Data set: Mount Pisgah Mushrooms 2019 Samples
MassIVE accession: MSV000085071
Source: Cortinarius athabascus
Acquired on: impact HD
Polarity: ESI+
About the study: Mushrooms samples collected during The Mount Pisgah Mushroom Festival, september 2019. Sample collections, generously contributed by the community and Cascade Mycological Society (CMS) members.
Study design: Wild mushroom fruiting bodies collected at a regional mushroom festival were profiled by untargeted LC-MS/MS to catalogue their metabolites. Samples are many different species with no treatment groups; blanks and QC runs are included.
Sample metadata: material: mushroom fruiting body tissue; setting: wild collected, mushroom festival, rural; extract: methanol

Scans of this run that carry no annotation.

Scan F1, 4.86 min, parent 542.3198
86.067 5
104.080 39
105.083 3
146.959 21
184.054 22
337.265 12
338.268 3
439.217 3
473.195 2
483.245 100
484.248 29
485.250 4
502.326 2
542.320 16

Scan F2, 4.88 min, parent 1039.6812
104.080 12
184.054 23
185.056 2
337.264 3
483.245 2
502.327 5
503.330 2
518.332 2
520.338 100
521.341 31
522.344 5
542.319 7
543.323 2
1039.680 4

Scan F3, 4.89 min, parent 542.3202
104.080 44
146.959 20
184.054 56
206.002 11
236.135 25
337.263 18
367.252 65
368.254 23
455.213 62
456.215 12
483.245 100
484.248 31
526.409 34
542.319 14

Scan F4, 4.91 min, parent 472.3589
107.058 2
121.077 2
133.077 1
135.093 1
144.079 3
161.111 2
162.091 2
218.121 1
236.134 100
237.138 11
238.139 1
454.348 9
455.351 3
472.359 35

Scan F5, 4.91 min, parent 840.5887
236.134 79
277.139 44
290.148 35
442.276 31
454.275 37
458.271 31
472.286 64
493.336 29
494.345 100
495.347 36
510.339 93
511.346 99
512.353 97
528.350 36

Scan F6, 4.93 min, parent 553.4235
131.061 10
147.094 12
161.111 12
173.112 14
185.113 17
197.114 12
199.130 14
211.131 11
277.203 11
327.222 16
341.238 10
517.401 11
535.412 13
553.423 100

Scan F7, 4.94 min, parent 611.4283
167.049 2
277.203 5
299.187 36
300.192 6
315.183 3
317.198 100
318.201 19
319.214 71
320.217 11
335.208 4
352.151 5
427.134 2
593.202 15
594.206 6

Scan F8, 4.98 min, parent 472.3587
144.079 5
162.091 1
236.134 100
237.137 12
238.138 2
311.247 3
392.251 1
410.265 2
410.358 2
454.347 15
455.351 4
472.358 72

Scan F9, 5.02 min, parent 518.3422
174.129 2
184.054 3
415.276 16
416.280 5
417.291 8
418.296 2
431.271 100
432.275 28
433.286 42
434.291 8
459.267 5
460.271 1
518.342 21

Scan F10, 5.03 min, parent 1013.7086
184.054 3
415.276 6
417.291 5
431.272 22
432.275 6
433.288 14
434.293 3
496.359 4
498.376 5
518.343 100
519.346 27
520.358 79
521.362 20
522.358 4

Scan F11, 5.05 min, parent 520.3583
104.080 4
184.054 62
236.134 7
415.275 12
417.291 17
418.295 5
431.271 69
432.275 18
433.286 100
434.291 28
435.293 4
459.268 4
518.343 12
520.357 19

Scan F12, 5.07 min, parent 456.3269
95.057 11
102.027 17
148.074 46
158.059 11
194.083 100
194.984 12
195.088 10
337.264 25
338.267 13
364.277 55
365.280 16
392.250 11
410.263 27
411.263 13

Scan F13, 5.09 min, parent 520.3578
104.080 4
124.975 1
174.129 1
184.054 21
236.133 2
417.291 16
418.295 4
433.287 100
434.291 28
435.294 4
461.283 3
462.286 1
504.341 1
520.358 22

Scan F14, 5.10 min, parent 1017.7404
104.080 2
184.054 4
417.291 5
433.287 17
434.290 5
498.376 5
499.379 2
504.341 1
520.358 100
521.362 30
522.354 33
523.357 8
524.360 1
1017.738 3

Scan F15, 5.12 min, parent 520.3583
86.067 2
104.080 9
124.975 2
184.054 37
185.057 2
339.281 1
417.291 15
418.295 5
433.287 100
434.291 28
435.294 4
461.283 3
504.342 2
520.358 21

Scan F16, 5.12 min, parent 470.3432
70.033 8
116.045 24
162.091 41
163.094 3
172.076 4
190.088 3
208.101 100
209.104 9
270.136 2
337.264 3
378.293 9
379.295 3
424.336 4
470.344 43

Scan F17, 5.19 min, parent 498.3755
144.079 5
162.090 1
236.134 100
237.137 11
238.138 2
337.264 1
393.291 1
409.287 3
436.373 1
478.348 2
480.364 16
481.367 5
496.359 10
498.375 76

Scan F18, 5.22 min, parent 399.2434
83.055 10
98.956 58
101.069 26
116.968 4
119.060 4
124.975 16
142.987 38
199.055 100
200.058 6
243.085 4
299.149 18
300.154 5
316.083 5
337.191 3

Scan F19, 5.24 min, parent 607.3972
163.091 3
229.179 1
275.188 4
276.191 2
277.203 11
278.207 3
293.199 5
294.203 2
295.214 6
296.217 1
315.182 100
316.186 20
317.198 36
318.201 5

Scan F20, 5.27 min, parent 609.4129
147.094 4
151.089 3
161.111 3
162.070 6
277.204 15
278.206 3
295.217 6
315.182 31
316.186 7
317.198 100
318.202 19
319.208 2
607.379 4
609.418 4

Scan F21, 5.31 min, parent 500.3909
144.079 4
162.091 2
236.134 100
237.137 12
238.138 2
480.365 4
481.365 1
482.380 8
483.384 3
498.375 19
500.391 34

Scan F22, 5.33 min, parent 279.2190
79.024 7
81.039 9
91.025 8
93.042 14
95.057 12
107.058 8
109.074 5
121.003 6
121.076 7
133.077 6
135.093 5
147.093 5
149.001 100
150.005 7

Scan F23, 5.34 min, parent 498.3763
144.079 5
162.091 2
236.134 100
237.137 11
238.139 2
337.263 1
409.287 2
478.351 2
480.364 13
481.367 4
482.378 2
495.341 2
496.359 13
498.375 62

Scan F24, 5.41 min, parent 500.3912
137.035 3
144.079 5
229.178 2
236.134 100
237.137 13
339.277 2
344.250 3
449.299 2
480.365 6
481.365 2
482.380 10
483.383 3
498.375 31
500.391 48

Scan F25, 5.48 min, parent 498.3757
137.036 2
144.042 2
144.079 4
236.134 100
237.137 11
408.413 3
478.349 3
479.352 2
480.364 12
481.367 3
482.376 3
495.340 3
496.359 17
498.375 57

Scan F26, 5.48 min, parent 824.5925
236.134 51
290.148 25
414.278 17
442.275 100
443.277 22
494.344 28
495.350 22
496.361 77
497.364 25
498.372 17
510.338 15
511.344 14
512.354 68
513.359 29

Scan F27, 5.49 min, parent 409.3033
131.061 72
133.077 48
143.062 68
145.078 100
157.079 70
171.096 61
183.096 90
185.112 54
195.099 69
197.114 72
223.131 59
237.149 68
391.292 71
409.304 87

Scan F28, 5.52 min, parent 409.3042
105.006 100
131.061 19
133.078 22
135.093 17
145.077 22
157.079 34
171.096 24
175.090 17
195.098 17
197.114 15
199.130 17
223.131 17
227.163 17
391.291 19

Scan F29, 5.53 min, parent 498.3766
123.091 2
137.036 3
144.079 5
236.134 100
237.137 11
408.415 3
478.347 2
479.487 2
480.365 12
481.366 4
482.375 2
495.304 2
496.360 18
498.375 54

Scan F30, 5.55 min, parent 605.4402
97.074 50
107.059 52
117.044 50
121.076 60
125.070 61
131.060 71
137.072 49
145.078 54
147.093 55
159.095 48
244.139 58
277.204 100
293.198 55
603.420 57

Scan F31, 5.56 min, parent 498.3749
135.092 4
137.037 5
144.042 8
144.079 5
236.134 100
237.137 14
365.276 5
383.287 5
408.415 4
478.348 4
480.364 14
481.367 4
496.359 21
498.376 61

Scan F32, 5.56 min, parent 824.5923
236.134 91
290.148 58
454.277 33
472.286 57
494.345 46
495.352 32
496.359 97
497.362 33
510.337 47
511.347 36
512.354 100
513.359 32
523.338 31
739.478 37

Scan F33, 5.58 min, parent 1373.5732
69.001 3
155.048 37
156.051 6
215.074 7
241.092 8
259.103 3
301.116 8
302.119 3
327.134 5
387.159 5
473.199 3
1369.625 3
1370.626 3
1373.572 100

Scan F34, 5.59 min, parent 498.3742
95.058 2
144.079 5
218.121 2
236.134 100
237.136 9
408.413 4
478.349 4
480.364 12
481.369 3
482.379 2
495.350 3
496.361 21
496.515 2
498.375 59

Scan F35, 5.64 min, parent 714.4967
123.091 5
255.195 6
271.194 5
272.200 12
277.203 5
315.222 100
316.224 22
332.225 20
333.229 5
349.156 7
371.210 10
599.502 10
600.507 7
711.445 5

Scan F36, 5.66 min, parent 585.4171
83.055 4
95.021 8
95.057 5
111.054 5
149.073 8
157.064 6
163.091 15
191.088 6
209.100 34
210.103 4
275.187 12
293.199 100
294.202 20
389.298 14

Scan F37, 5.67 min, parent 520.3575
104.080 10
184.053 36
337.263 6
415.275 5
417.290 13
431.272 26
432.273 6
433.288 100
434.291 35
435.297 6
489.296 7
517.349 6
518.332 8
520.356 25

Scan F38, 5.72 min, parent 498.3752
141.067 4
144.078 5
175.128 4
187.129 4
236.134 100
237.138 11
323.262 4
465.333 6
480.363 13
481.368 5
483.343 6
495.434 7
496.359 14
498.375 60

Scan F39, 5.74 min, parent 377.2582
95.056 7
157.080 11
195.096 7
207.097 7
209.115 12
223.130 12
235.133 12
236.138 10
249.150 16
250.157 20
251.163 8
337.195 11
375.296 26
377.258 100

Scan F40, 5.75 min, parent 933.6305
137.036 20
155.048 27
249.135 12
337.244 15
339.260 42
340.261 9
431.290 22
432.291 12
449.300 100
450.304 28
451.312 14
467.311 26
468.316 12
469.325 28

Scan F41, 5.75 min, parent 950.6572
137.034 11
155.048 13
337.253 10
339.260 13
431.288 20
449.299 100
450.300 30
451.315 24
453.333 17
467.311 38
468.317 11
469.326 17
489.295 18
523.337 18

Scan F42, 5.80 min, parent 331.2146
95.057 6
107.058 14
123.091 6
135.094 11
137.109 6
145.080 15
149.002 10
155.062 7
159.093 8
165.068 8
185.110 7
253.184 6
329.234 7
331.213 100

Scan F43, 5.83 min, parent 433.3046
109.074 15
121.075 15
145.078 16
147.094 15
161.111 14
171.095 13
173.112 13
185.113 15
187.129 18
211.131 15
323.189 22
363.223 17
415.291 18
433.304 100

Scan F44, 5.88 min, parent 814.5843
184.054 26
385.264 7
431.271 7
709.501 7
711.521 15
725.499 39
726.504 16
727.515 100
728.518 43
729.522 13
755.510 24
756.512 12
812.568 28
814.584 75

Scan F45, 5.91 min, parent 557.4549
81.040 9
95.057 11
119.059 13
131.060 9
147.094 13
161.113 14
175.127 14
187.128 14
331.254 10
521.433 18
539.440 16
555.356 10
555.391 9
557.454 100

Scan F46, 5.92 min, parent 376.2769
152.085 15
153.089 3
208.153 3
220.153 9
266.162 5
274.203 8
275.205 2
292.178 6
292.215 9
306.194 9
358.266 39
359.269 9
360.276 3
376.277 100

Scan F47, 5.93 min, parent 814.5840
184.053 43
498.374 13
711.518 14
725.495 20
726.500 11
727.514 100
728.519 36
729.520 10
737.504 10
755.509 20
756.514 12
811.615 14
812.567 12
814.584 72

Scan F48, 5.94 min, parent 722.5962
144.079 2
236.133 13
442.349 5
460.358 40
461.364 11
480.364 5
498.375 13
499.378 4
599.501 4
621.488 4
622.489 2
719.508 13
720.512 8
722.595 100

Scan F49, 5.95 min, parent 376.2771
110.034 4
152.084 22
220.153 18
221.157 3
232.154 3
234.169 4
246.171 3
266.161 8
274.204 13
292.179 9
292.216 9
358.265 49
359.268 15
376.277 100

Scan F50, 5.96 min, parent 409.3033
81.039 9
145.077 7
157.080 7
161.111 7
171.059 38
172.062 7
173.076 100
174.079 16
187.092 18
225.111 9
265.145 8
267.162 8
391.292 8
409.303 9

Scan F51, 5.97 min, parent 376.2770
152.085 27
153.088 3
194.135 5
220.153 31
221.156 5
232.154 8
246.171 4
274.203 16
275.204 4
292.215 7
330.270 3
358.266 76
359.270 17
376.277 100

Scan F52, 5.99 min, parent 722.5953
236.134 11
442.347 5
460.360 34
461.362 9
480.365 5
481.371 2
498.376 15
499.379 5
599.506 2
621.483 4
622.496 3
719.474 4
720.471 3
722.596 100

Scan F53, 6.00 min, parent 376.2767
96.016 4
110.033 8
152.085 80
153.088 8
194.135 14
220.153 27
221.156 4
246.171 4
274.203 18
275.206 4
292.215 7
358.265 79
359.269 20
376.276 100

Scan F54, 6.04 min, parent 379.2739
109.074 24
152.085 39
157.080 35
159.097 23
251.158 29
296.246 27
358.265 25
359.268 26
360.276 25
362.298 27
376.282 26
377.280 57
377.302 53
379.276 100

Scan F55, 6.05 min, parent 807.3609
113.033 6
135.018 34
247.079 96
248.083 12
359.138 100
360.141 19
451.313 4
471.195 50
472.198 13
583.250 22
584.253 8
695.305 12
696.309 5
807.359 46

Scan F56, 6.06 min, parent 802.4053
71.017 5
95.021 22
113.034 100
114.037 8
135.018 26
207.083 10
225.096 7
247.080 73
359.138 80
360.140 6
471.195 45
583.249 20
695.309 11
719.510 5

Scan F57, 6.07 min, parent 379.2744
116.044 10
152.087 11
157.079 13
227.162 8
264.219 30
334.300 13
359.277 8
360.281 16
362.295 100
363.297 32
364.312 12
376.275 11
377.218 8
377.301 14

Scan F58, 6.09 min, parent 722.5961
236.134 12
442.349 4
460.358 34
461.361 11
480.366 5
498.375 12
499.378 4
599.505 5
600.504 3
621.486 6
622.489 4
719.466 4
720.488 3
722.595 100

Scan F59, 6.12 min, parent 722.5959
236.134 12
442.348 6
443.352 2
460.360 40
461.363 10
480.366 5
498.377 13
499.379 5
599.500 6
621.486 7
622.487 5
719.476 4
720.471 3
722.596 100

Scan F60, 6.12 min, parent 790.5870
236.134 15
319.213 19
494.343 9
496.358 10
498.375 36
499.380 9
510.341 18
512.357 6
754.567 7
772.574 100
773.578 54
774.582 16
788.562 8
790.585 62

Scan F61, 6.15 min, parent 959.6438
155.048 3
177.032 23
433.303 4
434.308 4
451.315 7
452.318 9
453.323 4
491.309 100
492.313 30
493.314 8
509.321 33
510.324 11
511.327 3
959.644 4

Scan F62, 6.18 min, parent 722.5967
236.134 11
442.345 6
460.358 39
461.362 11
480.366 6
498.376 15
499.380 4
599.503 5
600.510 3
621.484 9
622.488 5
719.471 4
720.467 4
722.594 100

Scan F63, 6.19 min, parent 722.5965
120.941 4
236.133 11
442.349 4
460.360 37
461.363 10
480.363 4
498.376 13
499.379 6
599.503 6
600.508 4
621.488 8
622.489 6
719.476 4
722.595 100

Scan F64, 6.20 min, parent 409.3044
173.074 53
191.086 19
201.110 18
221.116 21
228.132 15
236.140 90
237.145 37
267.160 56
269.141 16
282.148 15
283.157 18
284.165 69
285.171 27
409.302 100

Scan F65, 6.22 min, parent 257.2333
69.038 23
79.024 12
81.040 25
83.056 21
85.071 16
89.031 27
93.041 14
95.058 32
97.036 11
97.074 24
103.048 18
121.076 13
135.090 13
171.042 100

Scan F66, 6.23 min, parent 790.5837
319.214 5
496.359 10
498.376 9
687.519 16
688.521 9
703.515 100
704.517 44
705.522 10
731.510 11
756.580 7
772.577 5
774.592 16
775.595 7
790.584 70

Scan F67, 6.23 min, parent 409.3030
157.079 9
173.075 12
201.109 21
209.114 9
227.128 15
228.134 18
251.128 11
267.161 27
269.141 15
284.164 100
285.169 34
365.273 11
391.290 10
409.304 89

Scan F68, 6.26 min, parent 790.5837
236.134 36
333.195 22
335.211 30
494.343 26
496.361 34
498.376 63
703.516 100
704.519 46
756.584 23
758.597 32
774.591 53
775.597 28
776.604 28
790.581 87

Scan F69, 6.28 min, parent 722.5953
236.135 12
442.346 6
460.360 37
461.362 11
480.369 4
498.376 12
499.380 4
599.505 7
621.484 9
622.487 5
635.450 3
719.504 6
720.501 4
722.595 100

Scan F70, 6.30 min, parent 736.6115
236.134 11
437.335 1
456.363 5
457.368 1
474.375 35
475.378 10
476.382 2
480.365 4
481.371 2
498.376 13
499.380 4
599.500 2
734.592 1
736.611 100

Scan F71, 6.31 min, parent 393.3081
131.062 27
155.063 64
157.079 100
169.080 25
171.098 21
183.096 27
195.097 28
197.114 32
209.115 56
227.128 27
249.149 39
251.163 44
269.176 26
393.310 26

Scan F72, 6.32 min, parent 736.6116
144.079 2
236.134 16
237.138 2
456.364 6
457.366 2
474.375 42
475.378 12
476.380 2
480.364 5
481.366 2
498.376 16
499.378 6
599.501 3
736.611 100

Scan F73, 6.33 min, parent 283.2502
81.040 39
83.055 36
88.046 35
93.043 30
95.057 57
97.072 35
102.066 60
109.077 39
121.076 100
135.093 76
149.110 38
225.141 36
227.129 34
240.250 28

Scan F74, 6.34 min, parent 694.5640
158.059 69
176.072 23
194.083 98
337.264 27
340.276 62
364.276 88
365.278 26
432.326 88
433.329 29
438.317 17
456.327 51
599.503 100
600.506 30
694.561 60

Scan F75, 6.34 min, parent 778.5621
184.054 78
599.500 16
691.492 100
692.496 41
693.507 31
694.511 11
695.520 10
704.523 11
706.540 6
719.485 8
775.548 7
775.583 7
776.553 6
778.560 62

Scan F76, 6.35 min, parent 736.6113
144.079 2
236.134 12
237.137 1
456.364 5
457.369 2
474.375 37
475.379 11
476.381 2
480.365 5
481.367 2
498.376 15
499.379 5
599.502 3
736.611 100

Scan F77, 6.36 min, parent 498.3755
144.080 4
236.134 100
237.137 10
355.215 8
408.414 14
409.420 5
478.349 4
479.490 6
480.364 10
495.304 31
496.310 14
496.358 15
496.520 4
498.375 64

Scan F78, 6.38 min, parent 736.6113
144.079 2
236.133 13
237.137 1
456.363 6
457.367 2
474.375 38
475.378 11
476.380 2
480.364 5
481.367 2
498.376 14
499.379 5
599.505 2
736.611 100

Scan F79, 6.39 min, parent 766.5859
236.134 18
474.374 40
475.377 9
501.396 12
502.404 9
510.341 14
599.504 13
748.575 100
749.578 44
750.582 16
762.629 9
763.630 51
764.640 34
766.586 64

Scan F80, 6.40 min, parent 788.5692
184.054 17
498.371 18
599.502 30
600.505 83
601.508 22
685.503 16
698.543 32
701.498 100
702.507 41
703.507 14
774.591 26
775.595 14
785.610 22
788.570 75

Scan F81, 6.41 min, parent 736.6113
144.078 2
236.134 13
456.363 5
457.368 2
474.375 38
475.379 11
476.383 2
480.366 5
481.366 1
498.376 15
499.379 5
599.504 2
734.595 2
736.611 100

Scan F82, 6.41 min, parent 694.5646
148.074 16
158.059 39
194.083 54
263.221 17
337.263 29
340.275 43
364.276 76
365.278 16
432.325 63
433.328 18
456.326 40
599.502 100
600.506 27
694.562 46

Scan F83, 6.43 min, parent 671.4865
184.052 1
317.200 1
319.214 3
320.218 1
335.249 1
375.242 4
376.247 1
573.487 1
575.499 1
669.472 6
671.486 100

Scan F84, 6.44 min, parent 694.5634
148.075 12
158.060 31
194.084 38
263.222 20
337.264 24
340.275 33
364.275 43
365.278 17
432.327 36
433.329 12
456.328 26
599.502 100
600.505 28
694.562 37

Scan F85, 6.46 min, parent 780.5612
184.054 100
185.058 5
207.979 3
599.501 9
600.504 3
691.493 11
692.497 6
693.509 7
694.512 2
695.524 4
696.529 2
697.539 3
778.561 8
780.564 11

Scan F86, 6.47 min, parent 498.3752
144.079 4
162.093 2
236.134 100
237.137 14
401.219 4
408.414 14
409.416 4
478.352 3
479.488 5
480.362 15
481.366 4
496.357 19
496.518 6
498.376 59

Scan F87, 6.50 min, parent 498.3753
144.079 3
236.134 100
237.136 9
337.267 3
408.414 11
409.417 4
478.353 2
479.490 4
480.364 11
481.368 3
495.337 3
496.361 15
496.514 3
498.375 56

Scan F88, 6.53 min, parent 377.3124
69.038 7
107.058 7
149.111 11
157.080 100
158.082 9
159.095 49
160.098 9
171.095 10
197.115 7
249.148 9
250.154 11
251.165 6
375.295 26
377.313 39

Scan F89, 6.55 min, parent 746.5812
317.199 30
319.215 44
509.319 24
561.483 100
562.492 47
567.514 26
613.486 33
653.470 33
657.512 41
730.570 35
743.476 55
744.494 25
744.575 78
746.583 50

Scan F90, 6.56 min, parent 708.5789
116.045 15
172.076 16
208.101 29
236.133 11
446.343 67
447.346 20
470.343 28
471.344 11
474.375 12
491.306 9
705.474 50
706.473 30
706.564 18
708.577 100

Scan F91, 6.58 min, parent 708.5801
116.044 11
172.077 13
208.100 18
236.135 14
237.129 10
446.343 61
447.348 16
470.343 20
474.375 14
491.309 18
705.471 100
706.476 57
706.563 19
708.578 86
